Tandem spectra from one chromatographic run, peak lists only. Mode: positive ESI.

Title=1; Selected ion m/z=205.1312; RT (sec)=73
|| Ion m/z || int ||
|| 100.932 || 8 ||
|| 101.017 || 16 ||
|| 102.996 || 15 ||
|| 106.996 || 7 ||
|| 119.031 || 7 ||
|| 121.008 || 17 ||
|| 125.011 || 6 ||
|| 139.020 || 6 ||
|| 145.008 || 65 ||
|| 158.001 || 9 ||
|| 162.156 || 8 ||
|| 163.019 || 100 ||
|| 163.969 || 6 ||
|| 164.023 || 5 ||
|| 178.115 || 6 ||
|| 181.025 || 26 ||
|| 183.024 || 7 ||
|| 205.132 || 13 ||

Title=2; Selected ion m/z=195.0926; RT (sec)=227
|| Ion m/z || int ||
|| 132.957 || 6 ||
|| 134.098 || 4 ||
|| 151.055 || 3 ||
|| 155.974 || 3 ||
|| 167.084 || 4 ||
|| 168.076 || 5 ||
|| 173.983 || 4 ||
|| 176.139 || 3 ||
|| 177.053 || 6 ||
|| 178.068 || 4 ||
|| 179.107 || 3 ||
|| 180.059 || 3 ||
|| 193.159 || 5 ||
|| 195.093 || 100 ||

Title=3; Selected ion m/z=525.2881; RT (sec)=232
|| Ion m/z || int ||
|| 274.151 || 6 ||
|| 429.083 || 5 ||
|| 525.289 || 100 ||

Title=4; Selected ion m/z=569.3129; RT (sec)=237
|| Ion m/z || int ||
|| 193.067 || 6 ||
|| 446.048 || 8 ||
|| 569.314 || 100 ||

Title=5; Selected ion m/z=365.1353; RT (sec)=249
|| Ion m/z || int ||
|| 100.113 || 5 ||
|| 156.135 || 4 ||
|| 182.154 || 4 ||
|| 182.191 || 100 ||
|| 183.151 || 24 ||
|| 183.193 || 14 ||
|| 185.118 || 12 ||
|| 205.130 || 9 ||
|| 307.110 || 4 ||
|| 324.991 || 7 ||
|| 343.127 || 7 ||
|| 348.159 || 7 ||

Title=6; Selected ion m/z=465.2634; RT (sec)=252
|| Ion m/z || int ||
|| 183.145 || 7 ||
|| 205.129 || 7 ||
|| 221.141 || 9 ||
|| 281.131 || 7 ||
|| 283.078 || 6 ||
|| 286.253 || 100 ||
|| 287.257 || 13 ||
|| 303.156 || 11 ||
|| 335.136 || 9 ||
|| 337.257 || 6 ||
|| 395.160 || 9 ||
|| 412.284 || 17 ||
|| 430.300 || 9 ||
|| 465.267 || 29 ||

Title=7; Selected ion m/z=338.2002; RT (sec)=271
|| Ion m/z || int ||
|| 171.050 || 51 ||
|| 181.110 || 40 ||
|| 194.145 || 50 ||
|| 249.145 || 68 ||
|| 261.101 || 48 ||
|| 293.167 || 96 ||
|| 294.178 || 40 ||
|| 318.240 || 35 ||
|| 336.255 || 91 ||
|| 338.202 || 100 ||

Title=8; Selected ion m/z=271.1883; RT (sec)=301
|| Ion m/z || int ||
|| 181.093 || 9 ||
|| 232.035 || 6 ||
|| 233.075 || 5 ||
|| 242.122 || 7 ||
|| 244.125 || 5 ||
|| 253.157 || 8 ||
|| 269.229 || 13 ||
|| 271.187 || 100 ||

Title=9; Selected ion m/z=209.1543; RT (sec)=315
|| Ion m/z || int ||
|| 84.914 || 7 ||
|| 100.904 || 8 ||
|| 108.084 || 14 ||
|| 122.072 || 5 ||
|| 122.094 || 5 ||
|| 124.069 || 7 ||
|| 125.097 || 7 ||
|| 135.075 || 6 ||
|| 136.093 || 7 ||
|| 137.062 || 6 ||
|| 147.120 || 5 ||
|| 155.105 || 7 ||
|| 165.093 || 7 ||
|| 174.985 || 7 ||
|| 192.177 || 5 ||
|| 206.189 || 5 ||
|| 207.183 || 25 ||
|| 209.155 || 100 ||

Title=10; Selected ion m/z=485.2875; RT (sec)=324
|| Ion m/z || int ||
|| 159.118 || 10 ||
|| 237.157 || 13 ||
|| 261.110 || 100 ||
|| 262.117 || 20 ||
|| 262.264 || 15 ||
|| 263.260 || 13 ||
|| 275.119 || 14 ||
|| 286.251 || 15 ||
|| 297.107 || 10 ||
|| 335.187 || 14 ||
|| 337.252 || 18 ||
|| 338.680 || 12 ||
|| 397.149 || 12 ||
|| 412.286 || 24 ||
|| 413.270 || 28 ||
|| 424.138 || 10 ||
|| 430.295 || 9 ||
|| 448.303 || 21 ||
|| 449.297 || 14 ||
|| 466.312 || 26 ||
|| 470.290 || 17 ||
|| 483.207 || 13 ||

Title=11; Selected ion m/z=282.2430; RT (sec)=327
|| Ion m/z || int ||
|| 108.086 || 24 ||
|| 124.079 || 25 ||
|| 126.127 || 60 ||
|| 143.083 || 56 ||
|| 153.091 || 24 ||
|| 159.019 || 26 ||
|| 161.122 || 26 ||
|| 199.141 || 21 ||
|| 210.126 || 25 ||
|| 214.158 || 29 ||
|| 215.164 || 40 ||
|| 219.177 || 25 ||
|| 227.143 || 29 ||
|| 243.130 || 25 ||
|| 247.239 || 23 ||
|| 259.114 || 24 ||
|| 264.231 || 46 ||
|| 265.234 || 26 ||
|| 267.188 || 24 ||
|| 269.974 || 26 ||
|| 280.196 || 21 ||
|| 282.239 || 100 ||

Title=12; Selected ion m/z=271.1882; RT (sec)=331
|| Ion m/z || int ||
|| 105.071 || 3 ||
|| 107.052 || 4 ||
|| 152.076 || 5 ||
|| 167.083 || 5 ||
|| 169.099 || 4 ||
|| 172.131 || 4 ||
|| 174.029 || 4 ||
|| 183.021 || 5 ||
|| 203.125 || 5 ||
|| 211.135 || 4 ||
|| 235.101 || 6 ||
|| 235.124 || 4 ||
|| 244.130 || 5 ||
|| 251.172 || 3 ||
|| 253.111 || 4 ||
|| 253.158 || 4 ||
|| 253.185 || 3 ||
|| 262.141 || 6 ||
|| 269.113 || 5 ||
|| 271.189 || 100 ||

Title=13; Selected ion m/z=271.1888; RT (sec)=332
|| Ion m/z || int ||
|| 202.147 || 3 ||
|| 252.202 || 5 ||
|| 253.139 || 4 ||
|| 262.145 || 4 ||
|| 265.137 || 5 ||
|| 269.211 || 4 ||
|| 271.188 || 100 ||

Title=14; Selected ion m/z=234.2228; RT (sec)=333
|| Ion m/z || int ||
|| 119.082 || 11 ||
|| 121.084 || 11 ||
|| 124.111 || 12 ||
|| 133.099 || 11 ||
|| 135.079 || 10 ||
|| 136.088 || 10 ||
|| 137.064 || 14 ||
|| 140.959 || 12 ||
|| 150.107 || 10 ||
|| 153.085 || 11 ||
|| 154.999 || 13 ||
|| 158.111 || 10 ||
|| 161.132 || 10 ||
|| 177.126 || 23 ||
|| 179.038 || 12 ||
|| 179.069 || 11 ||
|| 191.974 || 11 ||
|| 195.038 || 12 ||
|| 231.084 || 13 ||
|| 232.137 || 10 ||
|| 232.213 || 11 ||
|| 234.222 || 100 ||

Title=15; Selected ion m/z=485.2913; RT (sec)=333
|| Ion m/z || int ||
|| 166.092 || 26 ||
|| 209.132 || 31 ||
|| 227.143 || 36 ||
|| 261.144 || 24 ||
|| 262.251 || 70 ||
|| 263.256 || 20 ||
|| 271.183 || 23 ||
|| 277.140 || 20 ||
|| 286.254 || 64 ||
|| 337.246 || 46 ||
|| 338.258 || 35 ||
|| 383.193 || 16 ||
|| 412.288 || 65 ||
|| 430.303 || 71 ||
|| 431.316 || 24 ||
|| 448.302 || 35 ||
|| 449.184 || 19 ||
|| 449.320 || 16 ||
|| 465.104 || 23 ||
|| 466.317 || 100 ||
|| 467.315 || 33 ||
|| 470.293 || 23 ||

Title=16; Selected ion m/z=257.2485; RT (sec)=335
|| Ion m/z || int ||
|| 119.089 || 52 ||
|| 145.101 || 87 ||
|| 146.120 || 39 ||
|| 147.119 || 100 ||
|| 150.975 || 39 ||
|| 157.030 || 46 ||
|| 177.130 || 49 ||
|| 185.140 || 56 ||
|| 191.978 || 90 ||
|| 209.112 || 82 ||
|| 219.172 || 56 ||
|| 237.150 || 52 ||
|| 239.154 || 45 ||
|| 257.249 || 90 ||

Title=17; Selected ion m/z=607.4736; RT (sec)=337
|| Ion m/z || int ||
|| 213.169 || 7 ||
|| 237.133 || 7 ||
|| 255.225 || 7 ||
|| 286.254 || 100 ||
|| 286.301 || 8 ||
|| 287.257 || 26 ||
|| 288.264 || 9 ||
|| 333.164 || 11 ||
|| 334.165 || 5 ||
|| 335.178 || 5 ||
|| 337.110 || 9 ||
|| 337.250 || 9 ||
|| 367.139 || 6 ||
|| 474.293 || 7 ||
|| 485.791 || 6 ||

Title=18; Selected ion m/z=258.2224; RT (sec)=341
|| Ion m/z || int ||
|| 98.975 || 5 ||
|| 107.083 || 6 ||
|| 119.088 || 4 ||
|| 129.068 || 5 ||
|| 137.122 || 4 ||
|| 143.032 || 5 ||
|| 143.088 || 4 ||
|| 145.096 || 6 ||
|| 157.103 || 6 ||
|| 158.997 || 5 ||
|| 161.133 || 5 ||
|| 173.100 || 4 ||
|| 173.129 || 4 ||
|| 188.083 || 4 ||
|| 191.968 || 7 ||
|| 200.058 || 5 ||
|| 215.147 || 5 ||
|| 220.151 || 5 ||
|| 236.142 || 5 ||
|| 238.191 || 8 ||
|| 256.267 || 4 ||
|| 258.222 || 100 ||

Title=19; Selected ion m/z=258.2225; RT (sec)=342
|| Ion m/z || int ||
|| 91.053 || 4 ||
|| 105.069 || 4 ||
|| 116.002 || 3 ||
|| 117.077 || 3 ||
|| 119.084 || 5 ||
|| 129.066 || 4 ||
|| 131.085 || 4 ||
|| 133.100 || 4 ||
|| 161.135 || 3 ||
|| 163.077 || 3 ||
|| 164.141 || 3 ||
|| 171.120 || 5 ||
|| 173.965 || 4 ||
|| 178.162 || 3 ||
|| 179.193 || 3 ||
|| 187.110 || 3 ||
|| 188.118 || 3 ||
|| 188.142 || 4 ||
|| 204.188 || 2 ||
|| 239.154 || 2 ||
|| 243.098 || 2 ||
|| 258.223 || 100 ||

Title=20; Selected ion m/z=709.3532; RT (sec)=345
|| Ion m/z || int ||
|| 107.050 || 16 ||
|| 149.061 || 33 ||
|| 163.111 || 56 ||
|| 279.090 || 34 ||
|| 280.092 || 16 ||
|| 297.103 || 28 ||
|| 357.092 || 51 ||
|| 375.100 || 88 ||
|| 393.112 || 100 ||
|| 394.115 || 19 ||
|| 413.156 || 19 ||
|| 483.205 || 39 ||
|| 484.210 || 48 ||
|| 485.216 || 16 ||
|| 505.143 || 34 ||
|| 523.153 || 27 ||
|| 541.163 || 63 ||
|| 597.228 || 53 ||
|| 598.228 || 21 ||
|| 653.288 || 53 ||
|| 654.294 || 38 ||
|| 709.353 || 43 ||

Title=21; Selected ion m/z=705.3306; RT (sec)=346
|| Ion m/z || int ||
|| 163.112 || 22 ||
|| 221.155 || 9 ||
|| 261.082 || 24 ||
|| 279.090 || 45 ||
|| 287.260 || 10 ||
|| 297.101 || 42 ||
|| 298.098 || 11 ||
|| 357.090 || 20 ||
|| 375.103 || 17 ||
|| 393.112 || 22 ||
|| 413.153 || 8 ||
|| 431.177 || 11 ||
|| 483.206 || 100 ||
|| 484.211 || 37 ||
|| 485.219 || 8 ||
|| 505.146 || 15 ||
|| 523.148 || 8 ||
|| 541.166 || 15 ||
|| 579.206 || 11 ||
|| 597.224 || 26 ||
|| 653.287 || 35 ||
|| 654.289 || 10 ||

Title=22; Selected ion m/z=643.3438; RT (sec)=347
|| Ion m/z || int ||
|| 161.132 || 3 ||
|| 262.256 || 5 ||
|| 263.269 || 3 ||
|| 277.101 || 4 ||
|| 286.252 || 7 ||
|| 286.290 || 2 ||
|| 287.259 || 3 ||
|| 311.190 || 3 ||
|| 312.186 || 3 ||
|| 331.155 || 5 ||
|| 331.242 || 2 ||
|| 333.168 || 100 ||
|| 334.173 || 25 ||
|| 335.181 || 11 ||
|| 336.199 || 3 ||
|| 337.107 || 8 ||
|| 337.238 || 3 ||
|| 338.106 || 3 ||
|| 363.117 || 3 ||
|| 413.264 || 3 ||
|| 421.181 || 4 ||
|| 425.168 || 2 ||

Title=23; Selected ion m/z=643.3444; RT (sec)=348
|| Ion m/z || int ||
|| 99.076 || 3 ||
|| 129.104 || 4 ||
|| 262.257 || 5 ||
|| 286.256 || 11 ||
|| 287.262 || 7 ||
|| 290.282 || 2 ||
|| 327.217 || 4 ||
|| 331.158 || 2 ||
|| 333.167 || 100 ||
|| 334.171 || 21 ||
|| 335.185 || 7 ||
|| 337.108 || 13 ||
|| 641.371 || 2 ||

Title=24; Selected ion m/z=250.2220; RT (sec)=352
|| Ion m/z || int ||
|| 109.109 || 19 ||
|| 123.080 || 25 ||
|| 136.089 || 45 ||
|| 137.095 || 47 ||
|| 149.098 || 41 ||
|| 163.113 || 44 ||
|| 164.113 || 17 ||
|| 165.097 || 19 ||
|| 165.124 || 24 ||
|| 170.071 || 19 ||
|| 177.134 || 17 ||
|| 191.069 || 17 ||
|| 192.144 || 17 ||
|| 219.205 || 17 ||
|| 220.181 || 27 ||
|| 232.183 || 22 ||
|| 233.114 || 30 ||
|| 233.156 || 29 ||
|| 234.085 || 17 ||
|| 248.211 || 27 ||
|| 248.239 || 100 ||
|| 250.226 || 92 ||

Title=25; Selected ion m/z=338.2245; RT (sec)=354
|| Ion m/z || int ||
|| 62.922 || 23 ||
|| 113.135 || 23 ||
|| 237.145 || 15 ||
|| 249.141 || 19 ||
|| 263.249 || 35 ||
|| 279.087 || 26 ||
|| 293.173 || 18 ||
|| 320.215 || 18 ||
|| 336.192 || 22 ||
|| 338.226 || 100 ||

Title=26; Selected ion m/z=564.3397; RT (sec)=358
|| Ion m/z || int ||
|| 171.114 || 4 ||
|| 174.101 || 5 ||
|| 188.145 || 4 ||
|| 201.166 || 4 ||
|| 211.995 || 4 ||
|| 233.071 || 4 ||
|| 255.161 || 5 ||
|| 257.121 || 3 ||
|| 262.253 || 6 ||
|| 284.238 || 7 ||
|| 285.242 || 4 ||
|| 286.253 || 100 ||
|| 287.259 || 23 ||
|| 288.265 || 12 ||
|| 289.271 || 4 ||
|| 290.284 || 3 ||
|| 325.140 || 4 ||
|| 333.166 || 13 ||
|| 334.175 || 5 ||
|| 337.105 || 6 ||
|| 544.299 || 3 ||
|| 548.219 || 5 ||

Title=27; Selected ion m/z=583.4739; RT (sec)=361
|| Ion m/z || int ||
|| 147.112 || 8 ||
|| 201.160 || 8 ||
|| 260.236 || 41 ||
|| 261.239 || 24 ||
|| 262.255 || 33 ||
|| 263.260 || 10 ||
|| 263.860 || 9 ||
|| 264.251 || 7 ||
|| 265.112 || 7 ||
|| 279.082 || 12 ||
|| 286.253 || 100 ||
|| 287.254 || 29 ||
|| 288.268 || 15 ||
|| 289.277 || 9 ||
|| 290.284 || 9 ||
|| 297.088 || 10 ||
|| 333.169 || 18 ||
|| 337.110 || 9 ||
|| 344.207 || 8 ||
|| 457.192 || 8 ||
|| 566.267 || 6 ||
|| 569.205 || 6 ||

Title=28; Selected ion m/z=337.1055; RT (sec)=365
|| Ion m/z || int ||
|| 133.063 || 4 ||
|| 171.042 || 4 ||
|| 214.068 || 4 ||
|| 219.144 || 4 ||
|| 220.112 || 3 ||
|| 274.068 || 4 ||
|| 291.195 || 3 ||
|| 293.177 || 3 ||
|| 317.174 || 4 ||
|| 319.208 || 3 ||
|| 321.996 || 4 ||
|| 334.186 || 4 ||
|| 335.183 || 91 ||
|| 335.259 || 4 ||
|| 335.294 || 4 ||
|| 337.105 || 100 ||

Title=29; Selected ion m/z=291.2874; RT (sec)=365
|| Ion m/z || int ||
|| 96.088 || 4 ||
|| 107.086 || 4 ||
|| 120.942 || 4 ||
|| 121.104 || 4 ||
|| 128.144 || 11 ||
|| 132.093 || 4 ||
|| 146.111 || 5 ||
|| 163.072 || 5 ||
|| 164.038 || 4 ||
|| 177.091 || 6 ||
|| 203.113 || 4 ||
|| 217.128 || 5 ||
|| 219.095 || 6 ||
|| 221.120 || 11 ||
|| 233.150 || 4 ||
|| 237.111 || 10 ||
|| 239.129 || 5 ||
|| 267.196 || 6 ||
|| 274.160 || 4 ||
|| 275.163 || 5 ||
|| 289.272 || 100 ||
|| 291.288 || 41 ||

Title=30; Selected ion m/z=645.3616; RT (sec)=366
|| Ion m/z || int ||
|| 149.055 || 3 ||
|| 225.038 || 3 ||
|| 240.133 || 3 ||
|| 254.016 || 3 ||
|| 269.098 || 3 ||
|| 295.198 || 6 ||
|| 311.190 || 4 ||
|| 313.198 || 4 ||
|| 329.188 || 3 ||
|| 333.168 || 100 ||
|| 334.172 || 18 ||
|| 335.184 || 85 ||
|| 336.188 || 7 ||
|| 337.104 || 38 ||
|| 337.189 || 6 ||
|| 338.109 || 12 ||
|| 338.179 || 4 ||
|| 351.156 || 3 ||
|| 371.164 || 4 ||
|| 557.330 || 3 ||
|| 629.330 || 4 ||
|| 643.288 || 4 ||

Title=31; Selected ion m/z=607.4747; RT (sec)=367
|| Ion m/z || int ||
|| 150.828 || 3 ||
|| 179.989 || 3 ||
|| 186.085 || 3 ||
|| 239.128 || 3 ||
|| 247.019 || 5 ||
|| 262.256 || 3 ||
|| 270.334 || 4 ||
|| 284.239 || 43 ||
|| 285.242 || 12 ||
|| 286.253 || 100 ||
|| 287.256 || 22 ||
|| 288.265 || 15 ||
|| 295.188 || 3 ||
|| 295.228 || 4 ||
|| 300.288 || 4 ||
|| 317.170 || 3 ||
|| 333.169 || 5 ||
|| 335.185 || 4 ||
|| 337.105 || 3 ||
|| 355.160 || 3 ||
|| 364.238 || 3 ||
|| 385.213 || 3 ||

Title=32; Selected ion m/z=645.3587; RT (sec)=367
|| Ion m/z || int ||
|| 235.204 || 5 ||
|| 242.086 || 5 ||
|| 259.102 || 5 ||
|| 267.124 || 4 ||
|| 277.101 || 5 ||
|| 286.252 || 14 ||
|| 287.260 || 5 ||
|| 288.263 || 6 ||
|| 296.199 || 7 ||
|| 311.179 || 7 ||
|| 333.166 || 100 ||
|| 333.243 || 5 ||
|| 334.172 || 18 ||
|| 335.183 || 86 ||
|| 336.188 || 12 ||
|| 337.105 || 52 ||
|| 338.110 || 18 ||
|| 349.168 || 7 ||
|| 351.159 || 4 ||
|| 613.717 || 6 ||
|| 628.312 || 6 ||
|| 631.347 || 11 ||

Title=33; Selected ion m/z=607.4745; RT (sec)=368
|| Ion m/z || int ||
|| 107.147 || 4 ||
|| 214.157 || 6 ||
|| 262.246 || 3 ||
|| 276.149 || 4 ||
|| 284.237 || 58 ||
|| 285.239 || 24 ||
|| 286.254 || 100 ||
|| 287.256 || 25 ||
|| 288.268 || 16 ||
|| 289.270 || 3 ||
|| 290.283 || 5 ||
|| 291.197 || 6 ||
|| 295.188 || 3 ||
|| 317.168 || 4 ||
|| 333.173 || 4 ||
|| 334.175 || 4 ||
|| 337.115 || 5 ||
|| 513.274 || 4 ||
|| 570.294 || 4 ||

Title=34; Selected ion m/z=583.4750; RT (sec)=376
|| Ion m/z || int ||
|| 126.126 || 4 ||
|| 145.102 || 2 ||
|| 209.040 || 2 ||
|| 262.253 || 100 ||
|| 262.297 || 2 ||
|| 263.256 || 17 ||
|| 271.087 || 2 ||
|| 275.159 || 2 ||
|| 284.235 || 2 ||
|| 286.253 || 70 ||
|| 287.258 || 25 ||
|| 288.267 || 11 ||
|| 289.271 || 2 ||
|| 290.289 || 2 ||
|| 315.089 || 2 ||
|| 333.169 || 7 ||
|| 334.170 || 2 ||
|| 335.171 || 3 ||
|| 337.102 || 2 ||
|| 339.145 || 2 ||
|| 369.156 || 2 ||
|| 580.322 || 2 ||

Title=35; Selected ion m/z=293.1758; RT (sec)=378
|| Ion m/z || int ||
|| 122.106 || 7 ||
|| 133.101 || 10 ||
|| 139.112 || 11 ||
|| 175.110 || 8 ||
|| 177.122 || 9 ||
|| 192.118 || 8 ||
|| 193.124 || 14 ||
|| 195.105 || 8 ||
|| 195.174 || 11 ||
|| 209.122 || 14 ||
|| 221.115 || 37 ||
|| 224.209 || 8 ||
|| 237.113 || 8 ||
|| 238.118 || 11 ||
|| 239.129 || 16 ||
|| 240.175 || 17 ||
|| 267.191 || 9 ||
|| 275.236 || 10 ||
|| 277.178 || 15 ||
|| 290.288 || 27 ||
|| 291.287 || 100 ||
|| 293.178 || 10 ||

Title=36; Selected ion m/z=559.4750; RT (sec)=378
|| Ion m/z || int ||
|| 100.113 || 2 ||
|| 119.086 || 1 ||
|| 130.089 || 1 ||
|| 133.105 || 1 ||
|| 164.153 || 1 ||
|| 178.187 || 1 ||
|| 178.948 || 1 ||
|| 184.076 || 1 ||
|| 210.140 || 1 ||
|| 245.223 || 1 ||
|| 262.254 || 100 ||
|| 263.256 || 22 ||
|| 264.259 || 4 ||
|| 265.177 || 1 ||
|| 286.250 || 7 ||
|| 287.256 || 4 ||
|| 333.167 || 12 ||
|| 333.253 || 1 ||
|| 334.174 || 5 ||
|| 337.106 || 1 ||
|| 559.473 || 3 ||

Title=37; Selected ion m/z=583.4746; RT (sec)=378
|| Ion m/z || int ||
|| 126.130 || 1 ||
|| 208.153 || 1 ||
|| 262.254 || 100 ||
|| 263.258 || 18 ||
|| 264.263 || 2 ||
|| 271.165 || 1 ||
|| 273.185 || 1 ||
|| 274.252 || 1 ||
|| 275.254 || 1 ||
|| 276.273 || 2 ||
|| 277.271 || 1 ||
|| 286.254 || 84 ||
|| 287.257 || 24 ||
|| 288.264 || 6 ||
|| 289.271 || 1 ||
|| 290.284 || 2 ||
|| 333.168 || 3 ||
|| 334.169 || 2 ||
|| 561.900 || 1 ||
|| 581.385 || 1 ||
|| 583.477 || 1 ||

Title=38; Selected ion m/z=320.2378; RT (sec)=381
|| Ion m/z || int ||
|| 158.095 || 6 ||
|| 172.110 || 8 ||
|| 185.146 || 6 ||
|| 196.109 || 4 ||
|| 250.159 || 40 ||
|| 251.162 || 10 ||
|| 262.245 || 4 ||
|| 264.172 || 7 ||
|| 305.211 || 4 ||
|| 318.227 || 4 ||
|| 318.278 || 8 ||
|| 320.237 || 100 ||

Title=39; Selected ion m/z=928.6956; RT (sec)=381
|| Ion m/z || int ||
|| 262.254 || 2 ||
|| 286.254 || 100 ||
|| 287.256 || 27 ||
|| 288.265 || 4 ||
|| 289.273 || 1 ||
|| 607.475 || 25 ||
|| 608.477 || 8 ||
|| 609.475 || 13 ||
|| 610.478 || 3 ||
|| 611.488 || 1 ||

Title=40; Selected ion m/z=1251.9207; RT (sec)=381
|| Ion m/z || int ||
|| 262.252 || 1 ||
|| 286.254 || 100 ||
|| 287.256 || 21 ||
|| 287.306 || 1 ||
|| 288.264 || 4 ||
|| 583.453 || 1 ||
|| 585.511 || 1 ||
|| 607.474 || 29 ||
|| 608.477 || 13 ||
|| 609.472 || 18 ||
|| 610.480 || 5 ||
|| 611.477 || 1 ||
|| 928.687 || 2 ||
|| 929.694 || 2 ||
|| 930.695 || 1 ||

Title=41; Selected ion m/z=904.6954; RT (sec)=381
|| Ion m/z || int ||
|| 128.062 || 4 ||
|| 262.254 || 55 ||
|| 263.254 || 15 ||
|| 286.253 || 100 ||
|| 287.255 || 35 ||
|| 288.267 || 10 ||
|| 333.176 || 3 ||
|| 583.475 || 36 ||
|| 584.477 || 7 ||
|| 585.468 || 12 ||
|| 586.484 || 4 ||
|| 607.475 || 14 ||
|| 608.482 || 4 ||
|| 609.486 || 13 ||

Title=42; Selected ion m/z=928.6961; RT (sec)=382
|| Ion m/z || int ||
|| 262.255 || 1 ||
|| 286.254 || 100 ||
|| 287.256 || 22 ||
|| 288.266 || 4 ||
|| 290.287 || 1 ||
|| 607.473 || 17 ||
|| 608.478 || 9 ||
|| 609.476 || 8 ||
|| 610.479 || 5 ||
|| 611.477 || 1 ||

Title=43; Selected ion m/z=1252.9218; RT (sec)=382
|| Ion m/z || int ||
|| 151.180 || 1 ||
|| 262.250 || 2 ||
|| 286.254 || 100 ||
|| 287.107 || 1 ||
|| 287.257 || 25 ||
|| 288.265 || 3 ||
|| 583.477 || 2 ||
|| 586.497 || 1 ||
|| 607.474 || 31 ||
|| 608.476 || 14 ||
|| 609.477 || 17 ||
|| 609.564 || 1 ||
|| 610.482 || 6 ||
|| 611.479 || 2 ||
|| 611.973 || 1 ||
|| 928.685 || 3 ||
|| 929.688 || 2 ||
|| 930.702 || 2 ||
|| 931.699 || 1 ||
|| 932.716 || 1 ||

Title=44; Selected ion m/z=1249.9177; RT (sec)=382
|| Ion m/z || int ||
|| 150.191 || 1 ||
|| 151.124 || 1 ||
|| 262.263 || 1 ||
|| 286.254 || 100 ||
|| 287.257 || 25 ||
|| 287.311 || 1 ||
|| 288.262 || 3 ||
|| 607.477 || 37 ||
|| 608.479 || 13 ||
|| 609.475 || 12 ||
|| 610.477 || 5 ||
|| 611.476 || 2 ||
|| 634.499 || 2 ||
|| 928.704 || 3 ||
|| 928.786 || 2 ||
|| 929.711 || 3 ||
|| 930.700 || 3 ||
|| 931.712 || 1 ||
|| 943.765 || 1 ||

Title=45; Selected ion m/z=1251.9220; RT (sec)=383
|| Ion m/z || int ||
|| 286.254 || 100 ||
|| 287.257 || 26 ||
|| 288.265 || 6 ||
|| 585.508 || 2 ||
|| 607.474 || 27 ||
|| 608.478 || 15 ||
|| 609.471 || 15 ||
|| 610.474 || 7 ||
|| 611.489 || 3 ||
|| 612.486 || 1 ||
|| 928.694 || 3 ||
|| 929.705 || 2 ||
|| 930.709 || 3 ||
|| 931.719 || 3 ||
|| 932.706 || 2 ||

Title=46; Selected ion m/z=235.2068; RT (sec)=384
|| Ion m/z || int ||
|| 75.006 || 26 ||
|| 91.057 || 26 ||
|| 107.087 || 41 ||
|| 112.082 || 42 ||
|| 122.091 || 39 ||
|| 126.089 || 29 ||
|| 135.082 || 34 ||
|| 145.105 || 28 ||
|| 150.043 || 29 ||
|| 150.124 || 21 ||
|| 164.145 || 21 ||
|| 175.152 || 22 ||
|| 177.011 || 29 ||
|| 179.067 || 23 ||
|| 185.084 || 28 ||
|| 206.193 || 26 ||
|| 217.120 || 35 ||
|| 219.134 || 37 ||
|| 220.215 || 31 ||
|| 233.149 || 35 ||
|| 233.186 || 25 ||
|| 235.206 || 100 ||

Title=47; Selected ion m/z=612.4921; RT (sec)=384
|| Ion m/z || int ||
|| 126.133 || 3 ||
|| 145.105 || 2 ||
|| 159.115 || 2 ||
|| 184.073 || 1 ||
|| 286.174 || 1 ||
|| 286.254 || 100 ||
|| 287.257 || 45 ||
|| 288.265 || 13 ||
|| 289.279 || 4 ||
|| 290.284 || 11 ||
|| 291.292 || 4 ||
|| 299.118 || 1 ||
|| 315.119 || 1 ||
|| 317.172 || 1 ||
|| 333.165 || 3 ||
|| 334.169 || 1 ||
|| 337.105 || 1 ||
|| 338.107 || 1 ||
|| 350.226 || 2 ||
|| 389.080 || 1 ||
|| 405.114 || 2 ||

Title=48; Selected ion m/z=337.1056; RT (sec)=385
|| Ion m/z || int ||
|| 133.103 || 3 ||
|| 153.049 || 4 ||
|| 155.034 || 4 ||
|| 212.109 || 4 ||
|| 221.032 || 3 ||
|| 293.204 || 3 ||
|| 317.171 || 4 ||
|| 335.180 || 7 ||
|| 335.211 || 7 ||
|| 335.294 || 5 ||
|| 337.105 || 100 ||

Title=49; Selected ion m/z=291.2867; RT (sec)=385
|| Ion m/z || int ||
|| 95.086 || 4 ||
|| 107.083 || 4 ||
|| 118.074 || 5 ||
|| 119.084 || 4 ||
|| 121.100 || 7 ||
|| 128.145 || 15 ||
|| 133.100 || 3 ||
|| 135.114 || 4 ||
|| 135.921 || 3 ||
|| 149.133 || 4 ||
|| 161.133 || 3 ||
|| 163.150 || 3 ||
|| 202.171 || 3 ||
|| 247.169 || 11 ||
|| 265.179 || 6 ||
|| 275.169 || 5 ||
|| 276.174 || 4 ||
|| 287.259 || 5 ||
|| 288.264 || 10 ||
|| 289.176 || 4 ||
|| 289.271 || 100 ||
|| 291.287 || 47 ||

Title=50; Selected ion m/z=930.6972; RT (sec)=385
|| Ion m/z || int ||
|| 200.785 || 2 ||
|| 285.938 || 2 ||
|| 286.254 || 100 ||
|| 287.257 || 19 ||
|| 288.264 || 3 ||
|| 290.288 || 2 ||
|| 291.280 || 1 ||
|| 333.166 || 2 ||
|| 387.047 || 2 ||
|| 607.473 || 23 ||
|| 608.478 || 7 ||
|| 609.480 || 6 ||
|| 610.482 || 5 ||
|| 611.493 || 2 ||
|| 613.533 || 1 ||

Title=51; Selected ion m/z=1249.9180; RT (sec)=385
|| Ion m/z || int ||
|| 286.254 || 100 ||
|| 287.254 || 27 ||
|| 288.263 || 8 ||
|| 319.224 || 4 ||
|| 334.166 || 4 ||
|| 586.674 || 5 ||
|| 607.475 || 34 ||
|| 608.476 || 8 ||
|| 609.475 || 14 ||
|| 610.475 || 7 ||
|| 611.509 || 4 ||
|| 928.679 || 4 ||
|| 929.718 || 7 ||
|| 930.688 || 7 ||

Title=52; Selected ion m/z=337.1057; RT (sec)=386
|| Ion m/z || int ||
|| 171.011 || 2 ||
|| 171.045 || 2 ||
|| 181.069 || 3 ||
|| 231.029 || 2 ||
|| 258.233 || 2 ||
|| 266.157 || 2 ||
|| 267.168 || 2 ||
|| 293.176 || 2 ||
|| 317.282 || 2 ||
|| 334.346 || 2 ||
|| 335.142 || 2 ||
|| 335.189 || 6 ||
|| 335.252 || 2 ||
|| 335.296 || 3 ||
|| 337.105 || 100 ||

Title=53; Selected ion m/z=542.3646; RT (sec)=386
|| Ion m/z || int ||
|| 223.104 || 3 ||
|| 286.252 || 100 ||
|| 287.170 || 4 ||
|| 287.257 || 25 ||
|| 288.268 || 12 ||
|| 289.274 || 3 ||
|| 291.294 || 3 ||
|| 315.158 || 2 ||
|| 333.167 || 2 ||
|| 337.102 || 3 ||
|| 488.208 || 3 ||

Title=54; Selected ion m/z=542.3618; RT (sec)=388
|| Ion m/z || int ||
|| 169.084 || 6 ||
|| 184.072 || 5 ||
|| 233.078 || 8 ||
|| 286.252 || 100 ||
|| 287.255 || 24 ||
|| 288.263 || 30 ||
|| 289.267 || 9 ||
|| 290.280 || 9 ||
|| 291.291 || 4 ||
|| 311.207 || 7 ||
|| 315.075 || 6 ||
|| 323.155 || 5 ||
|| 333.171 || 5 ||
|| 334.169 || 4 ||
|| 337.102 || 11 ||
|| 371.151 || 5 ||
|| 444.142 || 7 ||

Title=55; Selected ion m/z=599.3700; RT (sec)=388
|| Ion m/z || int ||
|| 119.081 || 3 ||
|| 133.102 || 3 ||
|| 271.188 || 3 ||
|| 279.092 || 3 ||
|| 286.254 || 100 ||
|| 287.205 || 3 ||
|| 287.255 || 25 ||
|| 288.266 || 17 ||
|| 289.172 || 4 ||
|| 289.274 || 4 ||
|| 290.287 || 5 ||
|| 291.290 || 4 ||
|| 311.176 || 4 ||
|| 332.178 || 3 ||
|| 333.166 || 5 ||
|| 334.179 || 3 ||
|| 337.102 || 9 ||
|| 337.185 || 3 ||
|| 338.104 || 5 ||
|| 487.755 || 3 ||
|| 562.372 || 3 ||
|| 581.364 || 3 ||

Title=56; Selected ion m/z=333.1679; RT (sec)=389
|| Ion m/z || int ||
|| 105.036 || 6 ||
|| 107.094 || 6 ||
|| 147.117 || 6 ||
|| 149.061 || 48 ||
|| 150.066 || 4 ||
|| 159.110 || 5 ||
|| 163.120 || 4 ||
|| 201.177 || 6 ||
|| 217.160 || 4 ||
|| 244.108 || 4 ||
|| 248.255 || 6 ||
|| 248.984 || 6 ||
|| 264.176 || 23 ||
|| 265.176 || 4 ||
|| 267.200 || 5 ||
|| 287.142 || 5 ||
|| 318.287 || 4 ||
|| 319.237 || 6 ||
|| 331.146 || 4 ||
|| 331.226 || 6 ||
|| 333.167 || 100 ||

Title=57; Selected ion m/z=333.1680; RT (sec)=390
|| Ion m/z || int ||
|| 105.033 || 7 ||
|| 121.009 || 6 ||
|| 149.061 || 21 ||
|| 150.056 || 4 ||
|| 184.133 || 3 ||
|| 193.029 || 3 ||
|| 204.893 || 4 ||
|| 207.056 || 5 ||
|| 264.176 || 5 ||
|| 265.177 || 3 ||
|| 286.081 || 4 ||
|| 296.099 || 4 ||
|| 331.151 || 13 ||
|| 331.229 || 4 ||
|| 333.169 || 100 ||

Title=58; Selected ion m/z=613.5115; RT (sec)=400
|| Ion m/z || int ||
|| 240.937 || 4 ||
|| 276.269 || 3 ||
|| 288.269 || 100 ||
|| 289.273 || 36 ||
|| 290.283 || 12 ||
|| 291.292 || 6 ||
|| 292.295 || 5 ||
|| 299.164 || 3 ||
|| 300.293 || 7 ||
|| 301.306 || 4 ||
|| 303.154 || 6 ||
|| 311.257 || 3 ||
|| 317.173 || 10 ||
|| 324.299 || 4 ||
|| 333.168 || 6 ||
|| 337.105 || 6 ||
|| 338.108 || 3 ||
|| 387.211 || 5 ||
|| 462.690 || 5 ||
|| 610.362 || 3 ||
|| 610.849 || 3 ||
|| 611.393 || 3 ||

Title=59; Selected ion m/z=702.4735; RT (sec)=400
|| Ion m/z || int ||
|| 198.139 || 3 ||
|| 286.254 || 3 ||
|| 288.269 || 100 ||
|| 289.272 || 13 ||
|| 290.283 || 12 ||
|| 291.285 || 6 ||
|| 333.166 || 3 ||
|| 337.099 || 2 ||
|| 343.274 || 3 ||
|| 437.197 || 10 ||
|| 438.190 || 3 ||
|| 467.274 || 3 ||
|| 597.239 || 3 ||
|| 653.444 || 3 ||

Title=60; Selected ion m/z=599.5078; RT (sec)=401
|| Ion m/z || int ||
|| 109.101 || 3 ||
|| 110.038 || 3 ||
|| 146.132 || 3 ||
|| 215.103 || 6 ||
|| 264.121 || 3 ||
|| 265.242 || 2 ||
|| 271.195 || 4 ||
|| 276.269 || 12 ||
|| 277.276 || 7 ||
|| 288.270 || 100 ||
|| 289.274 || 18 ||
|| 290.284 || 11 ||
|| 291.135 || 2 ||
|| 293.119 || 2 ||
|| 310.205 || 5 ||
|| 333.176 || 2 ||
|| 334.171 || 2 ||
|| 337.104 || 9 ||
|| 338.088 || 3 ||
|| 437.193 || 3 ||
|| 537.713 || 3 ||

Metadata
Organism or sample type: Tunicata
Mass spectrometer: Bruker Maxis qTOF
Preparation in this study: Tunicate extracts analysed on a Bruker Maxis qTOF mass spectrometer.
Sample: method: Bruker Maxis qTOF; material: tunicate extract; setting: South Africa marine collection
Data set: South African Tunicate Collection
Keywords: Tunicates
